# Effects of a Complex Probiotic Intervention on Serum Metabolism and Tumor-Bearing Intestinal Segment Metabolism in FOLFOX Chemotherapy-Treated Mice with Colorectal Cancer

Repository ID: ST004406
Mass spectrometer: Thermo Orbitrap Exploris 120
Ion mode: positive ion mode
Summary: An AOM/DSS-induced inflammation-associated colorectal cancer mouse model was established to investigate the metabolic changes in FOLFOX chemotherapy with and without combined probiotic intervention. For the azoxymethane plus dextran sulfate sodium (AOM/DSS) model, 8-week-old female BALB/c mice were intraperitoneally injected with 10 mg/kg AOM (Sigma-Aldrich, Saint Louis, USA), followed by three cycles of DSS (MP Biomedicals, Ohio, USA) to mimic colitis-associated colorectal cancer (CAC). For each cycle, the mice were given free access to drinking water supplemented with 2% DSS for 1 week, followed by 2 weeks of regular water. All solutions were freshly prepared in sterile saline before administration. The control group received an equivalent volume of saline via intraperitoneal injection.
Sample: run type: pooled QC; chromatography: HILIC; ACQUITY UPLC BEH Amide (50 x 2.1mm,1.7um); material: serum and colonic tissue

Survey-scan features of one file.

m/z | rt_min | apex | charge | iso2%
220.108 | 2.50 | 4.4e5 | - | -
153.054 | 2.50 | 4.3e5 | - | -
636.387 | 2.50 | 4.1e5 | - | -
153.041 | 2.50 | 3.5e5 | - | -
228.026 | 2.50 | 3.4e5 | - | -
258.054 | 2.50 | 3.0e5 | - | -
326.207 | 2.50 | 2.3e5 | - | -
215.139 | 2.51 | 9.0e5 | - | -
335.128 | 2.51 | 8.5e5 | - | -
314.207 | 2.51 | 8.2e5 | - | -
359.229 | 2.51 | 6.1e5 | - | -
595.285 | 2.51 | 6.1e5 | - | -
337.139 | 2.51 | 5.3e5 | - | -
358.036 | 2.51 | 4.0e5 | - | -
244.001 | 2.51 | 3.7e5 | - | -
320.175 | 2.51 | 3.4e5 | - | -
266.088 | 2.51 | 3.1e5 | - | -
426.029 | 2.51 | 2.8e5 | - | -
482.066 | 2.51 | 2.4e5 | - | -
225.207 | 2.51 | 2.4e5 | - | -
559.324 | 2.52 | 2.3e6 | - | -
255.119 | 2.52 | 1.4e6 | - | -
332.101 | 2.52 | 1.3e6 | - | -
254.136 | 2.52 | 1.1e6 | - | -
316.127 | 2.52 | 1.0e6 | - | -
133.099 | 2.52 | 9.7e5 | - | -
326.192 | 2.52 | 8.2e5 | - | -
214.092 | 2.52 | 7.9e5 | - | -
581.306 | 2.52 | 7.4e5 | - | -
384.395 | 2.52 | 6.4e5 | - | -
450.244 | 2.52 | 5.4e5 | - | -
365.078 | 2.52 | 5.4e5 | - | -
416.261 | 2.52 | 5.3e5 | - | -
71.049 | 2.52 | 5.2e5 | - | -
270.110 | 2.52 | 5.0e5 | - | -
360.177 | 2.52 | 4.8e5 | - | -
252.102 | 2.52 | 4.8e5 | - | -
304.044 | 2.52 | 4.7e5 | - | -
352.977 | 2.52 | 4.0e5 | - | -
236.124 | 2.52 | 4.0e5 | - | -
147.113 | 2.52 | 4.0e5 | - | -
379.171 | 2.52 | 3.3e5 | - | -
71.050 | 2.52 | 3.3e5 | - | -
361.165 | 2.52 | 2.9e5 | - | -
429.270 | 2.52 | 2.7e5 | - | -
417.263 | 2.52 | 2.7e5 | - | -
341.193 | 2.52 | 2.6e5 | - | -
315.004 | 2.52 | 2.5e5 | - | -
313.037 | 2.52 | 2.5e5 | - | -
299.031 | 2.52 | 2.4e5 | - | -
376.154 | 2.52 | 2.4e5 | - | -
760.584 | 2.52 | 2.3e5 | 1 | -
175.119 | 2.53 | 3.0e6 | - | -
223.108 | 2.53 | 2.8e6 | 1 | -
173.081 | 2.53 | 1.6e6 | - | -
264.126 | 2.53 | 1.6e6 | - | -
342.169 | 2.53 | 1.5e6 | - | -
198.974 | 2.53 | 1.4e6 | - | -
146.060 | 2.53 | 1.1e6 | - | -
192.065 | 2.53 | 1.0e6 | - | -
85.028 | 2.53 | 9.8e5 | - | -
170.060 | 2.53 | 8.9e5 | - | -
345.188 | 2.53 | 8.6e5 | - | -
85.030 | 2.53 | 8.3e5 | - | -
159.092 | 2.53 | 8.1e5 | - | -
237.160 | 2.53 | 7.9e5 | - | -
173.128 | 2.53 | 7.0e5 | - | -
446.203 | 2.53 | 6.6e5 | - | -
214.948 | 2.53 | 6.1e5 | - | -
349.101 | 2.53 | 5.7e5 | - | -
176.066 | 2.53 | 5.7e5 | - | -
271.097 | 2.53 | 5.0e5 | - | -
633.356 | 2.53 | 4.5e5 | - | -
230.070 | 2.53 | 4.4e5 | - | -
248.043 | 2.53 | 4.2e5 | - | -
444.317 | 2.53 | 4.0e5 | - | -
398.204 | 2.53 | 3.6e5 | - | -
231.091 | 2.53 | 3.2e5 | - | -
419.279 | 2.53 | 3.0e5 | - | -
758.569 | 2.53 | 3.0e5 | - | -
144.081 | 2.53 | 2.8e5 | - | -
275.010 | 2.53 | 2.8e5 | - | -
258.137 | 2.53 | 2.7e5 | - | -
782.569 | 2.53 | 2.4e5 | - | -
373.256 | 2.53 | 2.2e5 | - | -
242.100 | 2.54 | 3.3e6 | - | -
142.134 | 2.54 | 1.4e6 | - | -
290.196 | 2.54 | 1.3e6 | - | -
320.127 | 2.54 | 1.1e6 | - | -
221.095 | 2.54 | 1.1e6 | - | -
207.080 | 2.54 | 1.0e6 | - | -
430.265 | 2.54 | 9.1e5 | - | -
74.071 | 2.54 | 8.6e5 | - | -
184.097 | 2.54 | 4.8e5 | - | -
125.107 | 2.54 | 4.6e5 | - | -
256.118 | 2.54 | 4.3e5 | - | -
182.081 | 2.54 | 3.8e5 | - | -
203.150 | 2.54 | 3.4e5 | - | -
174.055 | 2.54 | 3.1e5 | - | -
202.107 | 2.55 | 9.8e5 | - | -
322.107 | 2.55 | 6.0e5 | - | -
127.123 | 2.55 | 5.6e5 | - | -
403.143 | 2.55 | 4.9e5 | - | -
373.182 | 2.55 | 3.6e5 | - | -
349.233 | 2.56 | 1.9e6 | - | -
247.176 | 2.56 | 1.6e6 | - | -
191.150 | 2.56 | 1.5e6 | - | -
302.111 | 2.56 | 1.0e6 | - | -
318.085 | 2.56 | 6.1e5 | - | -
299.091 | 2.56 | 3.8e5 | - | -
230.138 | 2.56 | 3.2e5 | - | -
144.102 | 2.58 | 1.7e6 | - | -
119.083 | 2.58 | 1.7e6 | - | -
200.077 | 2.58 | 1.6e6 | - | -
130.086 | 2.58 | 7.9e5 | - | -
352.244 | 2.58 | 7.6e5 | - | -
216.054 | 2.59 | 1.9e6 | - | -
222.183 | 2.60 | 9.3e5 | - | -
247.202 | 2.60 | 8.1e5 | - | -
423.286 | 2.60 | 3.2e5 | - | -
365.207 | 2.61 | 6.6e5 | - | -
296.218 | 2.62 | 3.5e5 | - | -
394.114 | 2.63 | 1.2e6 | - | -
243.183 | 2.63 | 1.1e6 | 1 | -
468.205 | 2.63 | 3.6e5 | - | -
427.023 | 2.63 | 3.5e5 | - | -
490.187 | 2.63 | 3.1e5 | - | -
162.076 | 2.63 | 2.7e5 | - | -
205.044 | 2.64 | 6.3e5 | - | -
214.092 | 2.64 | 5.8e5 | - | -
221.018 | 2.64 | 4.2e5 | - | -
411.050 | 2.64 | 4.0e5 | - | -
378.137 | 2.64 | 3.8e5 | - | -
397.271 | 2.64 | 3.4e5 | - | -
665.305 | 2.65 | 3.4e5 | - | -
283.129 | 2.65 | 2.3e5 | - | -
328.152 | 2.66 | 7.0e5 | - | -
237.090 | 2.66 | 3.6e5 | - | -
147.117 | 2.66 | 3.1e5 | - | -
236.074 | 2.68 | 6.5e5 | - | -
294.145 | 2.68 | 4.4e5 | - | -
399.272 | 2.68 | 3.2e5 | - | -
223.084 | 2.68 | 2.8e5 | - | -
179.005 | 2.69 | 1.3e6 | - | -
148.114 | 2.69 | 1.1e6 | - | -
260.197 | 2.69 | 1.0e6 | - | -
168.025 | 2.69 | 4.8e5 | - | -
158.067 | 2.69 | 4.7e5 | - | -
104.081 | 2.69 | 2.5e5 | - | -
182.075 | 2.69 | 2.4e5 | - | -
247.111 | 2.70 | 1.1e6 | - | -
253.118 | 2.70 | 5.5e5 | - | -
265.077 | 2.70 | 3.7e5 | - | -
281.054 | 2.70 | 2.7e5 | - | -
180.049 | 2.70 | 2.4e5 | - | -
279.134 | 2.71 | 7.0e5 | - | -
184.003 | 2.71 | 6.7e5 | - | -
122.081 | 2.71 | 6.4e5 | - | -
117.048 | 2.71 | 4.3e5 | - | -
176.139 | 2.71 | 3.5e5 | - | -
89.107 | 2.71 | 3.0e5 | - | -
196.023 | 2.71 | 2.7e5 | - | -
199.101 | 2.71 | 2.6e5 | - | -
370.084 | 2.71 | 2.5e5 | - | -
76.076 | 2.71 | 2.3e5 | - | -
175.119 | 2.72 | 3.1e6 | 1 | -
104.053 | 2.72 | 2.8e6 | - | -
232.049 | 2.72 | 2.4e6 | 1 | 22
230.139 | 2.72 | 1.7e6 | - | -
337.056 | 2.72 | 1.6e6 | - | -
321.079 | 2.72 | 1.3e6 | - | -
254.031 | 2.72 | 1.2e6 | 1 | 18
470.130 | 2.72 | 1.0e6 | - | -
248.026 | 2.72 | 9.1e5 | - | -
359.037 | 2.72 | 8.2e5 | - | -
120.102 | 2.72 | 7.8e5 | - | -
343.060 | 2.72 | 7.1e5 | - | -
322.055 | 2.72 | 6.8e5 | - | -
229.032 | 2.72 | 6.5e5 | - | -
194.022 | 2.72 | 6.0e5 | - | -
345.250 | 2.72 | 4.8e5 | - | -
307.044 | 2.72 | 4.7e5 | - | -
191.081 | 2.72 | 4.3e5 | - | -
268.113 | 2.72 | 4.1e5 | - | -
102.055 | 2.72 | 4.1e5 | - | -
270.059 | 2.72 | 3.5e5 | - | -
306.214 | 2.72 | 3.3e5 | - | -
141.005 | 2.72 | 2.8e5 | - | -
235.023 | 2.72 | 2.8e5 | - | -
257.005 | 2.72 | 2.8e5 | - | -
444.013 | 2.72 | 2.8e5 | - | -
291.070 | 2.72 | 2.6e5 | - | -
280.129 | 2.72 | 2.6e5 | - | -
213.054 | 2.72 | 2.4e5 | - | -
288.203 | 2.72 | 2.3e5 | - | -
219.136 | 2.73 | 2.8e6 | - | -
240.120 | 2.73 | 2.8e6 | - | -
362.086 | 2.73 | 1.6e6 | 1 | -
141.113 | 2.73 | 1.6e6 | - | -
159.065 | 2.73 | 1.2e6 | - | -
85.030 | 2.73 | 9.2e5 | - | -
85.028 | 2.73 | 8.3e5 | - | -
321.238 | 2.73 | 7.1e5 | - | -
300.129 | 2.73 | 5.3e5 | - | -
286.108 | 2.73 | 4.4e5 | - | -
1089.174 | 2.73 | 3.3e5 | - | -
330.202 | 2.73 | 3.2e5 | - | -
144.102 | 2.73 | 2.9e5 | - | -
139.988 | 2.73 | 2.8e5 | - | -
268.127 | 2.73 | 2.7e5 | - | -
314.009 | 2.73 | 2.4e5 | - | -
261.039 | 2.73 | 2.3e5 | - | -
142.035 | 2.74 | 1.7e6 | 1 | 15
158.012 | 2.74 | 1.2e6 | - | -
282.141 | 2.74 | 1.1e6 | - | -
247.176 | 2.74 | 9.3e5 | 1 | -
161.071 | 2.74 | 8.9e5 | - | -
298.116 | 2.74 | 6.2e5 | - | -
263.061 | 2.74 | 3.7e5 | - | -
206.078 | 2.74 | 3.5e5 | - | -
285.982 | 2.74 | 2.4e5 | - | -
290.196 | 2.74 | 2.3e5 | - | -
175.108 | 2.76 | 2.4e6 | - | -
173.071 | 2.76 | 1.9e6 | 1 | -
190.097 | 2.76 | 9.1e5 | 1 | -
256.094 | 2.76 | 8.9e5 | - | -
269.113 | 2.76 | 6.2e5 | - | -
199.999 | 2.76 | 5.8e5 | 1 | -
200.996 | 2.76 | 5.0e5 | - | -
279.038 | 2.76 | 2.7e5 | - | -
210.089 | 2.76 | 2.5e5 | - | -
86.096 | 2.77 | 2.9e6 | - | -
189.123 | 2.77 | 2.6e6 | 1 | -
127.098 | 2.77 | 2.4e6 | 1 | -
124.024 | 2.77 | 2.0e6 | 1 | -
104.111 | 2.77 | 1.5e6 | - | -
200.023 | 2.77 | 1.1e6 | - | -
199.001 | 2.77 | 1.0e6 | - | -
103.123 | 2.77 | 8.3e5 | - | -
184.046 | 2.77 | 7.4e5 | - | -
98.975 | 2.77 | 5.1e5 | - | -
89.071 | 2.77 | 3.7e5 | - | -
104.992 | 2.77 | 2.7e5 | - | -
263.074 | 2.77 | 2.7e5 | - | -
157.083 | 2.77 | 2.6e5 | - | -
128.082 | 2.77 | 2.5e5 | - | -
241.050 | 2.77 | 2.4e5 | - | -
138.041 | 2.77 | 2.3e5 | - | -
146.165 | 2.78 | 2.2e6 | - | -
202.118 | 2.78 | 2.0e6 | 1 | -
99.092 | 2.78 | 2.0e6 | - | -
83.060 | 2.78 | 1.3e6 | - | -
74.096 | 2.78 | 1.3e6 | - | -
142.134 | 2.78 | 9.2e5 | - | -
89.107 | 2.78 | 7.8e5 | - | -
145.108 | 2.78 | 6.2e5 | - | -
112.050 | 2.78 | 5.7e5 | - | -
136.062 | 2.78 | 5.4e5 | - | -
331.234 | 2.78 | 5.3e5 | - | -
145.133 | 2.78 | 5.1e5 | - | -
405.159 | 2.78 | 4.6e5 | - | -
159.168 | 2.78 | 4.6e5 | - | -
192.123 | 2.78 | 4.4e5 | - | -
125.107 | 2.78 | 3.8e5 | - | -
412.171 | 2.78 | 3.1e5 | - | -
111.055 | 2.78 | 2.9e5 | - | -
389.251 | 2.78 | 2.6e5 | - | -
163.050 | 2.78 | 2.6e5 | - | -
84.044 | 2.78 | 2.5e5 | - | -
359.240 | 2.78 | 2.4e5 | - | -
112.087 | 2.79 | 3.1e6 | - | -
205.118 | 2.79 | 2.2e6 | 1 | -
168.090 | 2.79 | 2.0e6 | - | -
303.145 | 2.79 | 1.2e6 | 1 | -
117.102 | 2.79 | 5.1e5 | - | -
664.031 | 2.79 | 4.8e5 | - | -
130.050 | 2.79 | 4.7e5 | - | -
157.097 | 2.79 | 2.8e5 | - | -
297.121 | 2.79 | 2.3e5 | - | -
312.191 | 2.79 | 2.2e5 | - | -
395.024 | 2.80 | 1.8e6 | - | -
246.133 | 2.80 | 1.7e6 | - | -
171.076 | 2.80 | 1.2e6 | - | -
387.536 | 2.80 | 9.5e5 | - | -
286.176 | 2.80 | 9.4e5 | - | -
134.117 | 2.80 | 9.4e5 | - | -
582.546 | 2.80 | 6.4e5 | - | -
163.978 | 2.80 | 5.3e5 | - | -
184.073 | 2.80 | 4.8e5 | - | -
824.588 | 2.80 | 3.3e5 | 2 | -
762.079 | 2.80 | 3.1e5 | 2 | -
832.575 | 2.80 | 2.8e5 | - | -
156.076 | 2.80 | 2.7e5 | - | -
461.254 | 2.80 | 2.5e5 | - | -
342.156 | 2.80 | 2.3e5 | - | -
237.098 | 2.80 | 2.3e5 | - | -
246.145 | 2.81 | 2.9e6 | 1 | -
1018.150 | 2.81 | 2.8e6 | 1 | 47
228.109 | 2.81 | 2.4e6 | 1 | -
893.136 | 2.81 | 2.0e6 | 1 | 38
768.121 | 2.81 | 1.9e6 | 1 | 29
697.101 | 2.81 | 1.7e6 | 2 | -
830.628 | 2.81 | 1.6e6 | 1 | 25
127.021 | 2.81 | 1.5e6 | - | -
148.004 | 2.81 | 1.5e6 | - | -
108.011 | 2.81 | 1.4e6 | - | -
1143.165 | 2.81 | 1.3e6 | 1 | 54
822.115 | 2.81 | 1.1e6 | 1 | -
884.622 | 2.81 | 1.0e6 | 2 | -
955.643 | 2.81 | 8.7e5 | - | -
393.078 | 2.81 | 7.3e5 | - | -
127.019 | 2.81 | 7.3e5 | - | -
1080.657 | 2.81 | 7.0e5 | - | -
643.107 | 2.81 | 6.6e5 | - | -
947.130 | 2.81 | 6.4e5 | 1 | -
630.073 | 2.81 | 5.8e5 | - | -
831.130 | 2.81 | 5.5e5 | 1 | -
1010.636 | 2.81 | 5.5e5 | - | -
893.637 | 2.81 | 5.4e5 | 1 | -
956.144 | 2.81 | 4.9e5 | 2 | -
505.058 | 2.81 | 4.9e5 | - | -
822.616 | 2.81 | 4.6e5 | 1 | -
1081.159 | 2.81 | 4.3e5 | 2 | -
813.602 | 2.81 | 3.9e5 | - | -
1144.664 | 2.81 | 3.2e5 | 2 | -
83.455 | 2.81 | 2.9e5 | - | -
700.074 | 2.81 | 2.8e5 | - | -
1011.137 | 2.81 | 2.6e5 | - | -
242.079 | 2.81 | 2.3e5 | - | -
243.134 | 2.82 | 8.8e5 | - | -
278.117 | 2.82 | 8.0e5 | - | -
242.150 | 2.82 | 7.8e5 | - | -
270.010 | 2.82 | 7.4e5 | - | -
322.106 | 2.82 | 6.2e5 | - | -
707.562 | 2.82 | 4.9e5 | - | -
396.023 | 2.82 | 4.7e5 | 1 | -
300.192 | 2.82 | 4.6e5 | - | -
645.053 | 2.82 | 3.9e5 | 2 | -
190.082 | 2.82 | 3.5e5 | - | -
187.036 | 2.82 | 3.5e5 | - | -
175.053 | 2.82 | 3.1e5 | - | -
116.082 | 2.82 | 3.0e5 | - | -
168.044 | 2.83 | 1.5e6 | - | -
207.080 | 2.83 | 1.4e6 | - | -
699.574 | 2.83 | 6.8e5 | - | -
637.066 | 2.83 | 5.6e5 | - | -
304.198 | 2.83 | 5.3e5 | - | -
457.532 | 2.83 | 5.0e5 | 1 | -
201.087 | 2.83 | 4.3e5 | - | -
332.517 | 2.83 | 3.7e5 | - | -
148.060 | 2.83 | 3.3e5 | - | -
168.065 | 2.83 | 2.7e5 | - | -
474.251 | 2.83 | 2.4e5 | - | -
513.049 | 2.83 | 2.2e5 | - | -
387.036 | 2.84 | 2.6e6 | - | -
274.165 | 2.84 | 2.3e6 | 1 | -
127.123 | 2.84 | 1.9e6 | 1 | -
388.034 | 2.84 | 1.2e6 | 2 | -
246.022 | 2.84 | 1.1e6 | - | -
189.018 | 2.84 | 1.1e6 | 1 | 15
230.044 | 2.84 | 1.1e6 | - | -
84.081 | 2.84 | 8.6e5 | - | -
294.090 | 2.84 | 7.0e5 | - | -
574.557 | 2.84 | 6.9e5 | 2 | -
269.113 | 2.84 | 6.7e5 | - | -
160.097 | 2.84 | 6.4e5 | - | -
97.076 | 2.84 | 3.8e5 | - | -
207.028 | 2.84 | 3.5e5 | - | -
225.207 | 2.84 | 2.8e5 | - | -
1023.100 | 2.84 | 2.8e5 | - | -
152.070 | 2.84 | 2.7e5 | - | -
773.076 | 2.86 | 1.7e6 | 1 | 33
314.136 | 2.86 | 1.5e6 | - | -
398.203 | 2.86 | 1.2e6 | - | -
398.020 | 2.86 | 1.2e6 | 1 | 26
188.175 | 2.86 | 1.1e6 | - | -
314.032 | 2.86 | 9.9e5 | 1 | 24
648.058 | 2.86 | 9.1e5 | 1 | 32
276.101 | 2.86 | 8.7e5 | - | -
539.021 | 2.86 | 7.5e5 | 1 | -
148.097 | 2.86 | 7.5e5 | - | -
789.047 | 2.86 | 4.3e5 | 1 | 36
898.084 | 2.86 | 3.2e5 | 1 | -
718.552 | 2.86 | 3.0e5 | - | -
656.044 | 2.86 | 2.9e5 | - | -
914.060 | 2.86 | 2.8e5 | - | -
131.094 | 2.86 | 2.7e5 | - | -
781.057 | 2.86 | 2.7e5 | - | -
719.550 | 2.86 | 2.6e5 | - | -
710.564 | 2.86 | 2.6e5 | 1 | -
585.552 | 2.86 | 2.4e5 | 2 | -
361.244 | 2.86 | 2.4e5 | - | -
493.130 | 2.87 | 3.4e6 | 1 | 13
243.101 | 2.87 | 3.0e6 | 1 | -
413.997 | 2.87 | 1.9e6 | 1 | 12
398.033 | 2.87 | 1.7e6 | 1 | 10
204.995 | 2.87 | 1.6e6 | - | -
523.048 | 2.87 | 1.6e6 | 1 | 16
618.145 | 2.87 | 1.3e6 | - | -
114.066 | 2.87 | 1.3e6 | - | -
